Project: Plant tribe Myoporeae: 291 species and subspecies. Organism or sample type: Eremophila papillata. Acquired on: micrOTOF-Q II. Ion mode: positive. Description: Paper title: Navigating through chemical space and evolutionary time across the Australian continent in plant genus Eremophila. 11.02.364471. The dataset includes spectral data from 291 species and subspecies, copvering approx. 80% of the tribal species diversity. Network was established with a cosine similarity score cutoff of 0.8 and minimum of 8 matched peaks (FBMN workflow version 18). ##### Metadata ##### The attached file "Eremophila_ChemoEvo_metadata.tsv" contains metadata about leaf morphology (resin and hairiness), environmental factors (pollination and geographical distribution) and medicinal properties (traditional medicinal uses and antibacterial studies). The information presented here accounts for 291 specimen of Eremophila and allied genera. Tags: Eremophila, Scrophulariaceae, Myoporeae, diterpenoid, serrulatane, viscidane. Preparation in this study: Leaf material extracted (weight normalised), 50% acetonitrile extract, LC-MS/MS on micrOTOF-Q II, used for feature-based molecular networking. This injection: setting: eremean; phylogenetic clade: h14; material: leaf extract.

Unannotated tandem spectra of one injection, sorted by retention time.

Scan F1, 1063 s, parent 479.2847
95.087=40
113.095=11
203.068=27
205.084=21
206.087=10
207.067=25
221.083=100
222.085=14
231.103=11
275.121=14
297.187=11
301.180=12
313.176=54
314.196=11
315.195=21
316.199=16
331.194=67
332.185=31
349.205=12
403.243=19
443.280=16
461.286=12

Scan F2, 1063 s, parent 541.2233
103.052=6
131.049=100
132.055=7
145.029=8
177.055=87
178.060=7
297.185=6
329.179=8
347.195=9
357.204=5
395.107=6
523.231=44
524.240=11

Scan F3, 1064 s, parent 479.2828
95.086=52
109.097=10
113.097=19
191.075=8
203.069=19
205.085=23
207.064=16
221.080=75
222.086=16
313.181=44
314.172=11
315.195=24
331.189=100
332.196=17
333.201=9
349.201=9
403.245=29
404.247=9
443.279=12
459.237=8
460.236=8
461.294=11

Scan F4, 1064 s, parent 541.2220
131.051=31
132.053=4
145.027=6
177.055=100
178.059=10
329.174=4
347.183=6
395.131=5
523.227=41
524.237=17

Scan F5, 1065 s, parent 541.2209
131.050=31
145.033=4
177.054=100
178.061=18
329.175=8
347.179=5
395.121=5
523.232=46
524.237=16
525.239=5

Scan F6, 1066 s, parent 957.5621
147.079=5
443.285=8
443.327=6
459.309=27
459.394=7
460.322=10
461.286=100
462.285=19
463.287=7
477.321=22
478.350=18
479.298=51
480.310=21
481.295=4

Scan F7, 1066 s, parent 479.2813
95.086=50
193.084=13
203.070=22
205.087=23
207.063=14
219.065=7
221.081=80
222.082=18
235.092=7
275.122=9
287.206=9
301.180=15
313.181=60
314.185=13
315.199=13
331.192=100
332.193=19
349.207=9
403.246=85
404.253=16
443.282=18
461.291=9

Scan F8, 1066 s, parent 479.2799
95.086=69
109.101=14
113.095=10
193.086=11
203.068=24
205.084=13
207.065=14
221.081=83
222.086=16
247.098=8
287.197=12
301.177=17
313.180=54
314.183=14
315.194=15
331.190=100
332.197=20
349.201=8
403.249=94
404.247=25
443.274=14
461.291=9

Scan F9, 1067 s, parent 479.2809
95.086=64
113.096=9
203.070=29
205.085=14
207.063=12
219.066=9
221.080=99
222.083=14
257.114=9
275.125=9
287.198=10
301.178=20
313.180=62
314.184=16
315.191=9
331.189=100
332.191=27
349.204=14
403.248=95
404.259=20
443.279=19
461.286=14

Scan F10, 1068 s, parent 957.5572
219.205=7
331.204=12
349.198=7
443.274=21
444.280=9
459.318=19
460.310=8
461.286=100
462.291=36
463.294=12
477.326=23
478.315=21
479.298=99
480.295=40
481.312=7
481.381=6
764.657=5

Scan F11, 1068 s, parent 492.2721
83.048=100
109.100=39
125.091=26
173.061=9
193.086=30
194.084=8
203.074=20
207.062=12
217.090=12
221.081=21
257.120=10
301.181=68
302.183=17
313.178=33
331.185=13
331.245=8
332.186=12
373.196=8
413.235=19
415.245=64
416.271=14
455.277=8

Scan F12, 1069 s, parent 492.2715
83.049=100
84.057=9
109.100=56
115.074=9
125.096=21
143.106=19
193.085=41
194.090=10
203.070=14
205.082=9
217.081=19
221.076=29
231.102=13
301.184=71
302.183=16
313.180=37
331.190=15
332.196=10
413.229=13
414.227=10
415.244=95
416.243=18

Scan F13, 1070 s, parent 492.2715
83.049=100
109.101=30
115.074=12
125.094=8
143.107=8
193.087=36
203.067=13
205.084=9
207.067=9
217.081=9
219.069=8
221.082=26
257.111=8
301.180=46
302.185=17
313.178=42
314.176=10
331.188=34
332.195=8
413.234=25
415.250=79
416.249=27

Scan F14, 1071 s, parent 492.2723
83.048=100
97.102=11
109.101=28
115.074=20
125.098=14
143.109=15
193.084=38
203.071=9
204.071=9
217.086=8
221.080=34
231.113=8
243.132=9
301.175=48
313.179=35
331.186=34
332.197=10
373.203=14
413.230=10
414.231=11
415.246=64
416.256=15

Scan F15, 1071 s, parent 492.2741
67.056=10
69.068=13
83.048=100
84.055=11
97.102=10
109.103=34
115.078=13
125.097=31
143.105=11
193.082=25
203.070=30
217.081=11
221.079=39
231.100=10
301.184=75
302.179=11
313.176=43
314.177=21
331.191=40
415.246=77
416.248=19
455.270=11

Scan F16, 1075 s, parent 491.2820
71.086=18
83.049=27
99.080=47
109.099=15
123.080=20
191.067=12
203.066=17
205.083=58
221.082=22
229.122=13
241.121=17
241.152=21
297.183=100
298.186=18
301.178=13
313.180=19
315.196=39
331.189=19
357.201=69
358.206=13
375.222=32
415.240=14

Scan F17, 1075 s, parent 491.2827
71.087=36
83.050=19
95.084=15
99.080=55
191.067=13
203.069=17
205.087=69
206.089=14
221.077=17
231.099=15
241.119=16
241.154=26
269.192=14
297.186=100
298.186=27
313.180=13
315.196=52
331.186=14
357.207=76
358.211=20
375.220=48
413.268=13

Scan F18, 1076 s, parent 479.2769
85.101=11
95.085=12
113.094=30
131.103=13
201.052=7
203.070=19
205.085=10
207.064=15
221.081=98
222.084=21
257.116=11
275.121=7
287.197=11
313.181=70
314.182=21
331.191=100
332.196=18
349.199=8
443.277=21
444.287=7
461.292=12
461.347=9

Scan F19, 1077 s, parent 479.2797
69.070=6
85.102=11
113.096=32
203.073=26
207.063=12
221.080=91
222.084=15
229.085=7
247.099=7
257.117=5
275.128=10
287.199=7
313.180=65
314.183=15
331.191=100
332.194=23
333.202=5
349.204=7
403.249=7
443.275=18
444.286=10
461.291=7

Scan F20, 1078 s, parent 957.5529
183.099=6
349.182=6
443.279=9
461.290=100
462.297=22
463.299=7
479.298=59
480.297=28
480.361=12
481.299=5

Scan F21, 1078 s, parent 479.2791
85.104=8
113.096=31
131.108=6
189.052=7
203.071=24
205.083=6
207.065=9
219.064=7
221.080=82
222.087=13
247.100=8
257.116=10
275.133=7
313.180=57
314.184=11
331.191=100
332.194=17
333.192=6
349.201=7
403.247=6
443.282=24
461.293=10

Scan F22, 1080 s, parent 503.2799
83.089=14
111.079=20
129.091=24
191.071=10
205.084=47
215.103=13
215.138=8
227.104=9
227.143=11
229.127=9
231.105=10
241.126=17
255.158=14
259.133=12
271.201=10
297.187=100
298.187=29
315.195=24
323.197=8
357.206=46
358.203=9
375.213=40

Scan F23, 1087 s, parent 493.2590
85.065=52
103.072=7
203.071=21
205.086=9
207.065=18
219.066=7
221.081=73
222.084=11
247.094=12
257.121=17
275.119=7
297.185=11
313.179=100
314.183=20
331.190=64
332.196=14
357.205=11
373.200=46
374.204=11
391.211=18
415.249=50
416.258=13

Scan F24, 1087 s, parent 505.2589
69.071=10
97.065=74
109.101=11
115.073=29
203.070=31
205.086=15
207.062=26
221.081=96
222.085=18
247.096=12
257.120=18
287.202=14
297.189=9
313.180=100
314.185=19
331.189=57
332.201=16
373.201=47
374.202=10
391.211=21
427.246=28
428.253=9

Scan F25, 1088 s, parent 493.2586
85.064=66
109.103=5
203.071=23
205.090=5
207.068=15
217.085=6
221.081=80
222.084=12
247.099=8
257.117=18
275.127=6
287.200=7
313.180=100
314.185=18
331.190=80
332.194=15
373.200=51
374.206=13
391.211=19
392.211=6
415.251=59
416.252=16

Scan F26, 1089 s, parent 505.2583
69.071=9
97.064=31
109.101=8
115.076=36
203.071=25
205.086=6
207.064=17
221.080=78
222.085=11
235.097=6
243.107=5
247.094=9
257.116=18
287.201=12
313.179=100
314.181=18
331.189=41
332.191=8
373.201=30
374.201=8
391.213=13
427.248=10

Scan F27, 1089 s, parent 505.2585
69.069=10
97.065=17
109.102=7
115.075=46
203.069=28
205.084=6
207.065=16
221.081=93
222.084=12
245.117=5
247.097=5
257.116=17
287.199=9
295.167=6
313.179=100
314.183=23
331.190=54
332.194=11
373.200=42
374.204=10
391.213=15
427.246=10

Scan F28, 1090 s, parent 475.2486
85.065=83
189.052=13
203.070=48
205.047=12
205.087=14
207.065=18
219.092=9
221.079=100
222.089=16
231.108=12
243.144=17
245.110=10
257.122=24
257.164=11
271.125=12
271.170=9
285.177=9
313.178=73
314.180=19
331.190=24
331.241=14
373.208=27

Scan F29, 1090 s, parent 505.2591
69.070=7
97.065=15
109.101=6
115.075=40
203.070=26
207.065=14
221.081=83
222.087=12
233.081=5
235.096=6
247.094=6
257.116=18
275.124=5
287.199=8
313.179=100
314.184=21
331.191=44
332.192=9
373.200=39
374.203=11
391.208=16
427.242=5

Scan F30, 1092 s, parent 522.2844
69.069=16
97.064=12
109.098=12
115.077=39
203.072=16
207.063=21
221.080=100
222.085=10
257.113=13
261.112=11
275.130=12
287.201=18
299.168=9
313.179=96
314.185=42
329.205=11
331.188=74
332.196=17
373.195=65
374.207=14
391.218=16
427.246=26
